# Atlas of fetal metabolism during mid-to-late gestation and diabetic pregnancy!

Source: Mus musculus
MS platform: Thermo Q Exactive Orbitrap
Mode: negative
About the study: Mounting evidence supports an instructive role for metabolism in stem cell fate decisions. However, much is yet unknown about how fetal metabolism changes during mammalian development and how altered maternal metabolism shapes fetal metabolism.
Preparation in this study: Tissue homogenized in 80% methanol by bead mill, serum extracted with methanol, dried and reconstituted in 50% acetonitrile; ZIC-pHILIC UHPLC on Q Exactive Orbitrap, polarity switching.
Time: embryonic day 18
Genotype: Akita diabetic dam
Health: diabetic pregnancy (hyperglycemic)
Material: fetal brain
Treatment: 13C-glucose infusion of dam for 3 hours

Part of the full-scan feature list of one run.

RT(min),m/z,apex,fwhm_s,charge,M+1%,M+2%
1.49,121.5718,6.8e4,18,-,-,-
1.49,297.2783,5.9e4,25,-,-,-
1.49,183.0097,5.1e4,21,-,-,-
1.49,70.8158,3.9e4,18,-,-,-
1.54,816.5367,2.3e5,30,1,45,-
1.54,255.1857,2.2e5,21,-,-,-
1.54,485.2335,2.0e5,25,3,101,-
1.54,279.2326,1.9e5,21,-,-,-
1.54,297.2427,1.9e5,24,-,-,-
1.54,293.1781,1.9e5,18,-,-,-
1.54,88.0612,1.5e5,27,-,-,-
1.54,814.5215,1.3e5,25,1,57,-
1.54,227.2897,1.3e5,21,-,-,-
1.54,368.2614,1.3e5,25,-,-,-
1.54,637.3043,1.2e5,25,1,39,-
1.54,894.5815,1.2e5,21,1,51,-
1.54,285.2215,1.2e5,24,-,-,-
1.54,255.3421,1.1e5,21,-,-,-
1.54,359.1440,9.2e4,21,-,-,-
1.54,428.2067,8.8e4,25,-,-,-
1.54,546.9390,8.7e4,21,-,-,-
1.54,313.0776,7.7e4,25,-,-,-
1.54,362.2355,6.4e4,12,-,-,-
1.54,91.2872,6.3e4,27,-,-,-
1.54,716.5209,6.1e4,33,-,-,-
1.54,90.9518,6.0e4,27,-,-,-
1.54,136.8213,5.8e4,21,-,-,-
1.54,84.9465,3.9e4,18,-,-,-
1.59,269.2481,2.3e5,21,-,-,-
1.59,310.3106,2.3e5,27,1,23,-
1.59,280.2982,1.8e5,27,-,-,-
1.59,305.2474,1.7e5,24,-,-,-
1.59,269.2115,1.7e5,21,-,-,-
1.59,738.4883,1.7e5,21,1,30,-
1.59,336.3262,1.6e5,27,-,-,-
1.59,271.2268,1.5e5,21,-,-,-
1.59,280.2382,1.4e5,30,-,-,-
1.59,267.0916,1.3e5,15,-,-,-
1.59,385.1650,1.1e5,21,-,-,-
1.59,555.2708,1.1e5,24,-,-,-
1.59,485.2118,1.1e5,27,-,-,-
1.59,331.2632,1.0e5,21,-,-,-
1.59,91.1759,9.7e4,30,-,-,-
1.59,357.2998,9.3e4,18,-,-,-
1.59,321.1728,8.6e4,18,-,-,-
1.59,283.3142,8.5e4,24,-,-,-
1.59,838.5216,8.4e4,25,-,-,-
1.59,280.2250,8.4e4,33,-,-,-
1.59,344.2795,7.5e4,16,-,-,-
1.59,88.0599,7.3e4,27,-,-,-
1.59,88.1725,7.2e4,18,-,-,-
1.59,295.1227,7.0e4,18,-,-,-
1.59,421.2245,5.9e4,21,-,-,-
1.59,789.5137,5.3e4,21,-,-,-
1.59,307.2750,5.1e4,24,-,-,-
1.59,87.8371,5.0e4,18,-,-,-
1.59,184.9871,4.6e4,78,-,-,-
1.64,213.1846,2.3e5,21,-,-,-
1.64,276.2323,1.9e5,24,-,-,-
1.64,341.2794,1.5e5,24,-,-,-
1.64,227.2192,1.4e5,15,-,-,-
1.64,255.2462,1.3e5,15,-,-,-
1.64,326.2687,1.3e5,30,-,-,-
1.64,412.1878,1.2e5,18,-,-,-
1.64,182.9900,1.2e5,53,-,-,-
1.64,298.2375,1.2e5,24,-,-,-
1.64,244.1365,1.2e5,15,-,-,-
1.64,311.2945,1.0e5,25,-,-,-
1.64,291.1233,9.9e4,27,-,-,-
1.64,315.2167,9.6e4,15,-,-,-
1.64,848.5953,9.4e4,33,-,-,-
1.64,403.1875,9.0e4,15,-,-,-
1.64,182.8987,9.0e4,25,-,-,-
1.64,269.1387,8.6e4,24,-,-,-
1.64,421.1539,8.4e4,24,-,-,-
1.64,485.2035,8.4e4,21,-,-,-
1.64,391.2473,8.2e4,18,-,-,-
1.64,326.1456,7.9e4,15,-,-,-
1.64,227.2469,7.8e4,16,-,-,-
1.64,301.2008,7.6e4,21,-,-,-
1.64,568.2660,7.5e4,15,-,-,-
1.64,91.2426,6.3e4,36,-,-,-
1.64,343.2486,5.8e4,24,-,-,-
1.64,509.2866,5.7e4,33,-,-,-
1.64,341.2689,5.4e4,27,-,-,-
1.64,70.3168,5.4e4,27,-,-,-
1.64,358.2409,5.1e4,21,-,-,-
1.69,308.2223,2.3e5,21,-,-,-
1.69,280.1987,2.0e5,21,-,-,-
1.69,185.1534,1.9e5,15,-,-,-
1.69,198.1850,1.7e5,21,-,-,-
1.69,227.2402,1.7e5,27,-,-,-
1.69,500.2761,1.6e5,21,-,-,-
1.69,401.1589,1.1e5,15,-,-,-
1.69,265.1072,1.0e5,21,-,-,-
1.69,299.2579,9.3e4,24,-,-,-
1.69,619.2866,8.9e4,18,-,-,-
1.69,322.2377,8.0e4,27,-,-,-
1.69,211.1327,7.9e4,12,-,-,-
1.69,281.3899,7.9e4,21,-,-,-
1.69,252.2322,7.5e4,13,-,-,-
1.69,267.1149,7.1e4,15,-,-,-
1.69,571.2865,7.0e4,21,-,-,-
1.69,524.2967,6.8e4,24,-,-,-
1.69,346.1754,5.4e4,12,-,-,-
1.69,184.9313,4.6e4,28,-,-,-
1.74,478.2917,2.2e5,24,1,22,-
1.74,280.2020,1.9e5,21,-,-,-
1.74,599.3183,1.8e5,27,1,40,-
1.74,227.1658,1.6e5,24,-,-,-
1.74,409.2345,1.6e5,21,-,-,-
1.74,485.1732,1.3e5,30,-,-,-
1.74,280.1930,1.3e5,18,-,-,-
1.74,255.1906,1.1e5,15,-,-,-
1.74,306.2062,8.0e4,18,-,-,-
1.74,313.2372,7.5e4,24,-,-,-
1.74,329.2322,7.1e4,18,-,-,-
1.74,464.3130,5.8e4,27,-,-,-
1.74,330.2637,5.0e4,12,-,-,-
1.74,305.2221,5.0e4,18,-,-,-
1.74,182.9961,4.3e4,40,-,-,-
1.80,554.3072,1.9e5,21,-,-,-
1.80,280.3320,1.6e5,18,-,-,-
1.80,436.2814,1.6e5,18,-,-,-
1.80,155.1061,1.1e5,21,-,-,-
1.80,270.1160,8.6e4,12,-,-,-
1.80,237.1122,7.8e4,12,-,-,-
1.80,580.3236,7.3e4,15,-,-,-
1.80,210.1487,6.8e4,24,-,-,-
1.80,324.2170,6.6e4,15,-,-,-
1.80,299.2216,6.2e4,12,-,-,-
1.80,604.3236,5.4e4,18,-,-,-
1.80,191.0830,5.3e4,12,-,-,-
1.80,343.1901,5.1e4,15,-,-,-
1.80,460.3264,5.1e4,18,-,-,-
1.80,202.0894,5.1e4,12,-,-,-
1.80,213.1121,4.8e4,21,-,-,-
1.84,326.2326,1.7e5,21,-,-,-
1.84,148.9510,1.5e5,18,-,-,-
1.84,163.0750,1.1e5,11,-,-,-
1.84,184.1329,6.4e4,15,-,-,-
1.84,146.0232,5.5e4,332,-,-,-
1.84,200.0916,4.1e4,17,-,-,-
1.84,257.1385,3.9e4,14,-,-,-
1.84,241.1913,3.0e4,11,-,-,-
1.89,170.1172,1.8e5,36,-,-,-
1.89,242.1752,1.6e5,11,-,-,-
1.89,243.1703,1.4e5,9,-,-,-
1.89,528.2917,1.3e5,18,1,29,-
1.89,285.2060,1.2e5,14,-,-,-
1.89,246.0796,6.3e4,21,-,-,-
1.89,213.0142,5.9e4,12,-,-,-
1.89,185.1168,5.9e4,30,-,-,-
1.89,99.0436,4.2e4,30,-,-,-
1.89,155.0699,3.5e4,28,-,-,-
1.94,232.0679,1.8e5,14,-,-,-
1.94,514.2827,1.2e5,14,-,-,-
1.94,465.1427,1.1e5,14,-,-,-
1.94,171.1012,9.8e4,21,-,-,-
1.94,345.2057,8.5e4,18,-,-,-
1.94,145.1219,7.0e4,17,-,-,-
1.94,377.2674,6.5e4,21,-,-,-
1.94,141.0905,6.0e4,17,-,-,-
1.94,173.1170,5.6e4,17,-,-,-
1.94,156.1015,4.2e4,17,-,-,-
1.94,201.1119,3.7e4,63,-,-,-
1.94,169.0857,3.6e4,30,-,-,-
1.99,213.1596,1.7e5,12,-,-,-
1.99,271.1908,1.7e5,9,-,-,-
1.99,229.1546,1.7e5,9,-,-,-
1.99,917.4748,1.6e5,17,2,88,-
1.99,188.0373,1.2e5,9,-,-,-
1.99,172.1328,9.8e4,9,-,-,-
1.99,164.9766,9.1e4,12,-,-,-
1.99,163.0151,9.0e4,9,-,-,-
1.99,159.1012,6.7e4,17,-,-,-
1.99,916.4684,6.5e4,21,2,109,-
1.99,903.4605,6.4e4,15,2,102,-
1.99,199.1333,5.9e4,27,-,-,-
1.99,117.0905,5.6e4,9,-,-,-
1.99,183.1013,5.6e4,21,-,-,-
1.99,218.0481,5.4e4,12,-,-,-
1.99,127.0749,5.3e4,27,-,-,-
1.99,361.2009,5.2e4,15,-,-,-
1.99,199.0965,4.8e4,28,-,-,-
1.99,227.0916,4.6e4,19,-,-,-
1.99,175.0961,4.5e4,12,-,-,-
1.99,187.0961,4.2e4,37,-,-,-
1.99,152.0701,3.4e4,22,-,-,-
1.99,363.2165,3.3e4,22,-,-,-
1.99,197.0807,3.3e4,16,-,-,-
1.99,213.0768,3.0e4,88,-,-,-
1.99,186.0757,1.9e4,47,-,-,-
2.04,685.4328,2.3e5,9,1,47,-
2.04,708.3455,1.3e5,9,3,85,-
2.04,258.1703,1.3e5,9,-,-,-
2.04,159.0648,1.3e5,19,-,-,-
2.04,200.1279,1.2e5,16,-,-,-
2.04,242.1389,1.1e5,12,-,-,-
2.04,243.1591,1.0e5,15,-,-,-
2.04,214.1435,7.8e4,9,-,-,-
2.04,226.1074,7.2e4,16,-,-,-
2.04,157.0855,7.1e4,61,-,-,-
2.04,173.0805,6.1e4,25,-,-,-
2.04,170.0808,4.5e4,31,-,-,-
2.04,113.0592,4.4e4,59,-,-,-
2.04,185.0259,4.0e4,27,-,-,-
2.04,365.2320,3.8e4,9,-,-,-
2.09,165.0543,1.4e5,25,-,-,-
2.09,116.9270,1.3e5,19,-,-,-
2.09,223.0738,5.5e4,25,-,-,-
2.09,310.1286,4.0e4,19,-,-,-
2.09,201.0755,4.0e4,76,-,-,-
2.09,569.2626,2.4e4,32,-,-,-
2.09,189.0752,2.3e4,80,-,-,-
2.14,145.0491,7.8e4,57,-,-,-
2.14,113.0228,5.8e4,48,-,-,-
2.14,102.0626,4.3e4,302,-,-,-
2.14,156.0651,4.1e4,75,-,-,-
2.14,208.0272,2.7e4,32,-,-,-
2.14,151.0385,2.1e4,89,-,-,-
2.20,172.9899,1.4e5,16,-,-,-
2.20,191.1015,8.8e4,35,-,-,-
2.20,242.0061,7.6e4,16,-,-,-
2.20,249.0872,3.7e4,45,-,-,-
2.20,206.0210,2.8e4,19,-,-,-
2.20,103.0749,2.1e4,32,-,-,-
2.20,226.9528,1.6e4,124,-,-,-
2.25,179.0102,2.2e5,22,-,-,-
2.25,665.2992,7.8e4,16,1,41,-
2.25,184.9508,3.6e4,25,-,-,-
2.25,214.9870,2.4e4,16,-,-,-
2.25,209.0444,1.3e4,32,-,-,-
2.30,178.0495,1.0e5,41,-,-,-
2.30,158.0807,9.4e4,51,-,-,-
2.30,126.0004,6.4e4,38,-,-,-
2.30,139.0055,3.8e4,117,-,-,-
2.30,201.1233,3.4e4,45,-,-,-
2.30,876.5189,1.6e4,22,-,-,-
2.30,86.0232,1.5e4,108,-,-,-
2.30,132.9656,1.5e4,102,-,-,-
2.35,183.0276,1.1e5,22,-,-,-
2.35,296.0812,9.2e4,32,-,-,-
2.35,149.0262,5.4e4,38,-,-,-
2.35,118.0494,4.8e4,88,-,-,-
2.35,171.1124,3.3e4,29,-,-,-
2.35,166.0754,2.5e4,54,-,-,-
2.35,200.0376,2.0e4,35,-,-,-
2.35,234.0794,1.6e4,38,-,-,-
2.41,120.9917,7.1e4,26,-,-,-
2.41,187.1155,1.6e4,38,-,-,-
2.46,121.0629,9.5e4,13,-,-,-
2.46,121.0437,9.4e4,26,-,-,-
2.46,121.0325,9.0e4,32,-,-,-
2.46,121.0233,7.5e4,13,-,-,-
2.46,275.1027,4.2e4,38,-,-,-
2.46,184.9339,3.8e4,53,-,-,-
2.46,127.0498,3.2e4,41,-,-,-
2.46,121.0097,2.9e4,35,-,-,-
2.46,116.0702,2.8e4,77,-,-,-
2.46,188.0335,2.8e4,41,-,-,-
2.46,166.0601,2.1e4,45,-,-,-
2.46,221.1171,1.3e4,64,-,-,-
2.51,188.9850,1.3e5,16,-,-,-
2.51,304.0776,1.1e5,35,1,16,-
2.51,277.0588,8.5e4,26,-,-,-
2.51,411.1870,5.9e4,29,-,-,-
2.51,727.3706,4.4e4,35,1,45,-
2.51,279.0559,2.8e4,19,-,-,-
2.51,77.0380,2.7e4,35,-,-,-
2.51,240.1425,1.6e4,114,-,-,-
2.51,252.0360,1.5e4,29,-,-,-
2.51,432.1427,1.3e4,19,-,-,-
2.56,121.0338,2.9e4,38,-,-,-
2.56,285.0719,2.8e4,26,-,-,-
2.56,263.0640,2.6e4,29,-,-,-
2.56,444.1968,1.5e4,13,-,-,-
2.56,125.0189,1.4e4,19,-,-,-
2.62,121.0390,2.0e5,26,1,7,-
2.62,182.9355,1.4e5,57,-,-,-
2.62,121.0135,1.3e5,32,-,-,-
2.62,250.0357,1.2e5,105,-,-,-
2.62,120.9932,9.5e4,19,-,-,-
2.62,121.0642,7.4e4,13,-,-,-
2.62,146.0266,4.5e4,42,-,-,-
2.62,184.9317,4.5e4,54,-,-,-
2.62,130.9296,3.4e4,45,-,-,-
2.62,166.0293,2.8e4,67,-,-,-
2.62,114.9348,2.3e4,48,-,-,-
2.62,156.9418,2.2e4,92,-,-,-
2.62,479.2130,1.8e4,26,-,-,-
2.62,325.0643,1.7e4,19,-,-,-
2.62,452.1693,1.5e4,22,-,-,-
2.62,416.1119,1.4e4,23,-,-,-
2.62,244.1542,1.3e4,19,-,-,-
2.68,237.0904,1.1e5,58,-,-,-
2.68,188.9381,5.2e4,77,-,-,-
2.68,377.1408,4.7e4,105,-,-,-
2.68,231.1339,3.5e4,51,-,-,-
2.68,272.0178,3.1e4,86,-,-,-
2.68,105.9344,3.0e4,51,-,-,-
2.68,166.9559,2.7e4,105,-,-,-
2.68,138.9400,2.0e4,105,-,-,-
2.68,166.0471,1.7e4,19,-,-,-
2.68,200.0020,1.5e4,121,-,-,-
2.68,127.0133,1.4e4,42,-,-,-
2.73,151.0498,1.9e5,29,-,-,-
2.73,210.0065,1.1e5,32,-,-,-
2.73,312.0101,2.8e4,67,-,-,-
2.73,421.1670,1.8e4,83,-,-,-
2.73,209.0892,1.5e4,61,-,-,-
2.73,392.0304,1.3e4,76,-,-,-
2.78,182.9875,1.1e5,32,-,-,-
2.78,183.0269,8.1e4,26,-,-,-
2.78,121.0626,5.6e4,19,-,-,-
2.78,174.0217,5.6e4,42,-,-,-
2.78,242.9817,5.4e4,42,-,-,-
2.78,290.0282,4.2e4,89,-,-,-
2.78,361.0447,3.8e4,51,-,-,-
2.78,144.0650,3.5e4,51,-,-,-
2.78,248.0784,3.0e4,38,-,-,-
2.78,140.9766,2.9e4,92,-,-,-
2.78,320.8942,1.8e4,83,-,-,-
2.78,228.9307,1.8e4,70,-,-,-
2.78,140.9641,1.5e4,48,-,-,-
2.78,316.0437,1.4e4,42,-,-,-
2.78,160.9479,1.4e4,80,-,-,-
2.84,100.0211,9.7e4,41,-,-,-
2.84,115.0021,7.6e4,26,-,-,-
2.84,199.0168,3.6e4,22,-,-,-
2.84,182.9971,3.1e4,45,-,-,-
2.84,147.0647,2.5e4,48,-,-,-
2.84,215.0461,2.2e4,99,-,-,-
2.84,276.0539,2.1e4,35,-,-,-
2.84,126.0545,1.9e4,89,-,-,-
2.84,206.9486,1.8e4,86,-,-,-
2.84,278.1133,1.8e4,54,-,-,-
2.84,191.0811,1.6e4,38,-,-,-
2.89,170.9954,2.1e5,202,-,-,-
2.89,113.0341,1.4e5,26,-,-,-
2.89,144.0109,1.3e5,42,-,-,-
2.89,232.1180,8.4e4,48,-,-,-
2.89,182.9459,4.7e4,51,-,-,-
2.89,197.0215,3.3e4,32,-,-,-
2.89,343.0621,3.0e4,74,-,-,-
2.89,165.9961,2.4e4,57,-,-,-
2.89,160.0963,2.1e4,57,-,-,-
2.89,174.9532,1.7e4,73,-,-,-
2.89,137.9851,1.6e4,111,-,-,-
2.89,158.1171,1.4e4,41,-,-,-
2.89,124.9899,1.2e4,19,-,-,-
2.94,206.0454,1.3e5,108,-,-,-
2.94,177.0214,1.0e5,32,-,-,-
2.94,122.9660,7.9e4,108,-,-,-
2.94,182.9812,4.2e4,26,-,-,-
2.94,151.0056,2.2e4,22,-,-,-
2.94,145.0239,2.2e4,29,-,-,-
2.94,208.9336,2.1e4,64,-,-,-
2.94,195.0424,2.1e4,29,-,-,-
2.94,230.1385,2.0e4,51,-,-,-
2.94,166.0601,2.0e4,26,-,-,-
2.94,138.0545,1.6e4,41,-,-,-
2.94,229.1435,1.5e4,73,-,-,-
2.94,134.9715,1.5e4,73,-,-,-
2.99,187.1073,5.5e4,60,-,-,-
2.99,220.9350,3.8e4,102,-,-,-
2.99,173.9562,3.1e4,86,-,-,-
2.99,184.9529,3.0e4,48,-,-,-
2.99,204.9120,2.4e4,96,-,-,-
2.99,235.9524,2.0e4,61,-,-,-
2.99,152.0449,2.0e4,29,-,-,-
2.99,292.1392,1.9e4,44,-,-,-
2.99,284.0881,1.8e4,35,-,-,-
2.99,266.0097,1.8e4,102,-,-,-
2.99,172.0602,1.8e4,98,-,-,-
2.99,713.3548,1.8e4,13,-,-,-
2.99,94.9547,1.6e4,32,-,-,-
2.99,297.9162,1.5e4,60,-,-,-
3.05,227.0661,1.7e5,29,1,11,-
3.05,217.1182,1.2e5,44,-,-,-
3.05,198.9530,8.5e4,115,-,-,-
3.05,192.0322,8.5e4,41,1,14,-
3.05,290.0620,6.4e4,22,-,-,-
3.05,263.0431,4.4e4,22,-,-,-
3.05,154.9457,3.5e4,70,-,-,-
3.05,281.0883,3.2e4,38,-,-,-
3.05,232.9236,2.9e4,70,-,-,-
3.05,397.1712,2.5e4,19,-,-,-
3.05,204.0321,2.1e4,32,-,-,-
3.05,186.1488,2.0e4,44,-,-,-
3.05,314.2691,1.8e4,19,-,-,-
3.05,470.0070,1.8e4,89,-,-,-
3.05,255.0469,1.6e4,19,-,-,-
3.05,211.0363,1.4e4,29,-,-,-
3.05,465.1971,1.4e4,16,-,-,-
3.05,265.0402,1.4e4,16,-,-,-
3.05,210.0431,1.3e4,22,-,-,-
3.05,445.0766,1.3e4,13,-,-,-
3.05,312.2533,1.3e4,16,-,-,-
3.05,184.9427,1.3e4,25,-,-,-
